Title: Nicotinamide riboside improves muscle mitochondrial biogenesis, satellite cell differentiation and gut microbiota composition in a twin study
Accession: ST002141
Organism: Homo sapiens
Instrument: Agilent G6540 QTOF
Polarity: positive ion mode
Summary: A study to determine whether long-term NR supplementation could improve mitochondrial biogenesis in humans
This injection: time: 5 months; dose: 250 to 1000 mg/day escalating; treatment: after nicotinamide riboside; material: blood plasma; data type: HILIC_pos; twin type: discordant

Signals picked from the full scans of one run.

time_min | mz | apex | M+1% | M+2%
8.51 | 212.145 | 5.2e2 | - | -
8.52 | 123.055 | 5.7e2 | - | -
8.52 | 214.182 | 4.2e2 | - | -
8.53 | 211.002 | 5.5e2 | - | -
8.53 | 184.984 | 4.4e2 | - | -
8.53 | 145.984 | 3.7e2 | - | -
8.54 | 123.085 | 8.6e2 | - | -
8.55 | 136.930 | 4.5e2 | - | -
8.57 | 380.337 | 7.3e2 | - | -
8.57 | 145.076 | 6.8e2 | - | -
8.57 | 103.050 | 3.8e2 | - | -
8.58 | 203.064 | 4.0e2 | - | -
8.59 | 227.172 | 7.1e2 | - | -
8.59 | 483.409 | 4.6e2 | - | -
8.59 | 311.313 | 4.1e2 | - | -
8.60 | 226.160 | 5.7e2 | - | -
8.61 | 214.916 | 5.0e2 | - | -
8.62 | 193.143 | 7.7e2 | - | -
8.62 | 199.130 | 7.0e2 | - | -
8.63 | 237.233 | 5.6e2 | - | -
8.63 | 312.361 | 4.4e2 | - | -
8.64 | 114.064 | 4.5e2 | - | -
8.64 | 279.160 | 4.3e2 | - | -
8.64 | 148.110 | 4.3e2 | - | -
8.64 | 124.039 | 3.9e2 | - | -
8.65 | 227.154 | 3.9e2 | - | -
8.66 | 243.288 | 7.4e2 | - | -
8.66 | 112.039 | 5.6e2 | - | -
8.66 | 111.056 | 5.2e2 | - | -
8.67 | 181.171 | 4.5e2 | - | -
8.67 | 707.491 | 4.2e2 | - | -
8.68 | 244.191 | 9.6e2 | - | -
8.68 | 212.143 | 5.2e2 | - | -
8.69 | 195.149 | 4.1e2 | - | -
8.70 | 439.381 | 5.7e2 | - | -
8.70 | 166.123 | 4.3e2 | - | -
8.70 | 413.264 | 3.9e2 | - | -
8.71 | 225.133 | 6.5e2 | - | -
8.71 | 157.133 | 4.3e2 | - | -
8.74 | 358.367 | 3.8e2 | - | -
8.75 | 168.122 | 6.4e2 | - | -
8.75 | 272.234 | 5.8e2 | - | -
8.75 | 540.449 | 5.4e2 | - | -
8.76 | 279.159 | 5.5e2 | - | -
8.76 | 162.126 | 3.7e2 | - | -
8.77 | 482.405 | 1.0e3 | - | -
8.77 | 195.185 | 5.9e2 | - | -
8.77 | 145.985 | 5.6e2 | - | -
8.78 | 312.361 | 5.9e2 | - | -
8.78 | 165.112 | 5.8e2 | - | -
8.79 | 316.320 | 5.3e2 | - | -
8.80 | 565.566 | 5.2e2 | - | -
8.80 | 584.473 | 5.1e2 | - | -
8.80 | 172.956 | 4.0e2 | - | -
8.81 | 193.974 | 8.5e2 | - | -
8.82 | 111.055 | 5.3e2 | - | -
8.82 | 372.345 | 4.7e2 | - | -
8.83 | 103.050 | 4.2e2 | - | -
8.84 | 336.322 | 7.8e2 | - | -
8.85 | 239.148 | 4.9e2 | - | -
8.88 | 658.512 | 4.8e2 | - | -
8.88 | 497.428 | 3.7e2 | - | -
8.89 | 226.159 | 6.7e2 | - | -
8.89 | 203.065 | 4.4e2 | - | -
8.89 | 311.314 | 3.8e2 | - | -
8.90 | 208.134 | 5.7e2 | - | -
8.90 | 600.465 | 5.0e2 | - | -
8.90 | 152.946 | 3.8e2 | - | -
8.91 | 226.180 | 4.6e2 | - | -
8.91 | 114.090 | 4.0e2 | - | -
8.92 | 364.343 | 5.1e2 | - | -
8.92 | 377.327 | 4.1e2 | - | -
8.93 | 237.234 | 4.7e2 | - | -
8.93 | 289.292 | 4.0e2 | - | -
8.95 | 279.162 | 5.0e2 | - | -
8.96 | 708.508 | 6.1e2 | - | -
8.97 | 358.370 | 4.1e2 | - | -
8.98 | 181.169 | 3.7e2 | - | -
8.99 | 152.948 | 4.2e2 | - | -
9.00 | 340.351 | 5.7e2 | - | -
9.01 | 225.131 | 7.7e2 | - | -
9.01 | 235.092 | 4.6e2 | - | -
9.02 | 350.328 | 4.4e2 | - | -
9.02 | 239.149 | 4.4e2 | - | -
9.03 | 538.536 | 4.0e2 | - | -
9.05 | 584.471 | 4.6e2 | - | -
9.06 | 165.110 | 5.5e2 | - | -
9.06 | 139.050 | 3.7e2 | - | -
9.07 | 384.347 | 9.4e2 | - | -
9.07 | 199.132 | 6.4e2 | - | -
9.08 | 227.174 | 6.5e2 | - | -
9.08 | 212.143 | 5.9e2 | - | -
9.08 | 203.063 | 4.1e2 | - | -
9.09 | 284.294 | 6.8e2 | - | -
9.09 | 166.123 | 5.4e2 | - | -
9.10 | 380.337 | 5.4e2 | - | -
9.10 | 171.147 | 4.0e2 | - | -
9.11 | 237.233 | 5.7e2 | - | -
9.12 | 358.368 | 5.1e2 | - | -
9.12 | 272.233 | 4.6e2 | - | -
9.12 | 428.384 | 3.8e2 | - | -
9.15 | 483.407 | 4.7e2 | - | -
9.15 | 239.082 | 4.5e2 | - | -
9.16 | 103.050 | 5.6e2 | - | -
9.16 | 275.933 | 4.7e2 | - | -
9.16 | 124.039 | 4.2e2 | - | -
9.17 | 136.931 | 5.8e2 | - | -
9.17 | 203.066 | 4.8e2 | - | -
9.17 | 325.203 | 4.0e2 | - | -
9.18 | 208.132 | 5.6e2 | - | -
9.18 | 600.468 | 4.5e2 | - | -
9.18 | 199.135 | 3.7e2 | - | -
9.19 | 452.393 | 6.3e2 | - | -
9.19 | 123.055 | 6.1e2 | - | -
9.19 | 123.082 | 5.7e2 | - | -
9.19 | 243.288 | 5.3e2 | - | -
9.19 | 300.201 | 5.2e2 | - | -
9.20 | 279.160 | 4.9e2 | - | -
9.21 | 64.016 | 9.9e2 | - | -
9.21 | 172.956 | 5.1e2 | - | -
9.22 | 408.371 | 9.3e2 | - | -
9.22 | 165.114 | 6.1e2 | - | -
9.22 | 527.433 | 4.6e2 | - | -
9.23 | 468.390 | 5.3e2 | - | -
9.24 | 385.348 | 4.9e2 | - | -
9.24 | 139.048 | 4.0e2 | - | -
9.24 | 395.360 | 3.7e2 | - | -
9.25 | 336.325 | 5.8e2 | - | -
9.26 | 229.199 | 6.3e2 | - | -
9.26 | 271.916 | 4.3e2 | - | -
9.27 | 540.446 | 5.5e2 | - | -
9.29 | 437.345 | 8.5e2 | - | -
9.29 | 393.290 | 4.6e2 | - | -
9.30 | 152.947 | 4.1e2 | - | -
9.30 | 193.928 | 3.8e2 | - | -
9.31 | 104.070 | 1.0e3 | - | -
9.31 | 123.084 | 8.4e2 | - | -
9.31 | 435.317 | 7.1e2 | - | -
9.32 | 273.252 | 5.6e2 | - | -
9.32 | 214.918 | 3.7e2 | - | -
9.33 | 235.093 | 5.0e2 | - | -
9.33 | 413.268 | 3.9e2 | - | -
9.34 | 384.402 | 6.4e2 | - | -
9.34 | 150.111 | 3.9e2 | - | -
9.35 | 212.147 | 6.3e2 | - | -
9.35 | 468.386 | 5.4e2 | - | -
9.35 | 380.337 | 4.9e2 | - | -
9.36 | 556.442 | 5.0e2 | - | -
9.38 | 84.959 | 4.4e2 | - | -
9.39 | 227.174 | 6.6e2 | - | -
9.39 | 226.180 | 4.9e2 | - | -
9.39 | 139.049 | 4.3e2 | - | -
9.39 | 266.223 | 3.9e2 | - | -
9.40 | 157.133 | 4.2e2 | - | -
9.42 | 384.404 | 5.8e2 | - | -
9.42 | 336.322 | 5.1e2 | - | -
9.42 | 419.318 | 3.9e2 | - | -
9.43 | 195.185 | 6.0e2 | - | -
9.44 | 350.326 | 6.7e2 | - | -
9.46 | 111.055 | 7.9e2 | - | -
9.46 | 166.121 | 4.1e2 | - | -
9.46 | 322.285 | 3.7e2 | - | -
9.47 | 394.165 | 1.2e3 | - | -
9.47 | 227.170 | 5.3e2 | - | -
9.47 | 152.946 | 4.8e2 | - | -
9.48 | 239.081 | 5.3e2 | - | -
9.49 | 675.676 | 5.2e2 | - | -
9.50 | 658.502 | 4.2e2 | - | -
9.50 | 145.984 | 4.1e2 | - | -
9.51 | 148.111 | 4.4e2 | - | -
9.52 | 312.362 | 4.2e2 | - | -
9.53 | 208.134 | 7.7e2 | - | -
9.53 | 239.147 | 5.0e2 | - | -
9.53 | 272.234 | 4.1e2 | - | -
9.54 | 139.050 | 4.6e2 | - | -
9.54 | 364.342 | 4.6e2 | - | -
9.55 | 512.415 | 7.4e2 | - | -
9.56 | 284.293 | 5.9e2 | - | -
9.56 | 125.071 | 4.5e2 | - | -
9.57 | 150.112 | 4.7e2 | - | -
9.57 | 226.160 | 3.7e2 | - | -
9.58 | 123.083 | 4.7e2 | - | -
9.59 | 235.092 | 6.0e2 | - | -
9.59 | 316.321 | 4.9e2 | - | -
9.59 | 209.140 | 4.7e2 | - | -
9.59 | 275.935 | 4.0e2 | - | -
9.59 | 584.476 | 4.0e2 | - | -
9.60 | 112.039 | 5.8e2 | - | -
9.61 | 199.132 | 8.5e2 | - | -
9.61 | 422.327 | 5.2e2 | - | -
9.61 | 385.350 | 3.7e2 | - | -
9.62 | 468.391 | 7.4e2 | - | -
9.62 | 393.289 | 5.9e2 | - | -
9.62 | 124.040 | 4.6e2 | - | -
9.63 | 273.254 | 5.9e2 | - | -
9.63 | 193.974 | 3.9e2 | - | -
9.63 | 614.488 | 3.8e2 | - | -
9.65 | 226.180 | 5.6e2 | - | -
9.66 | 145.985 | 4.7e2 | - | -
9.67 | 408.367 | 6.6e2 | - | -
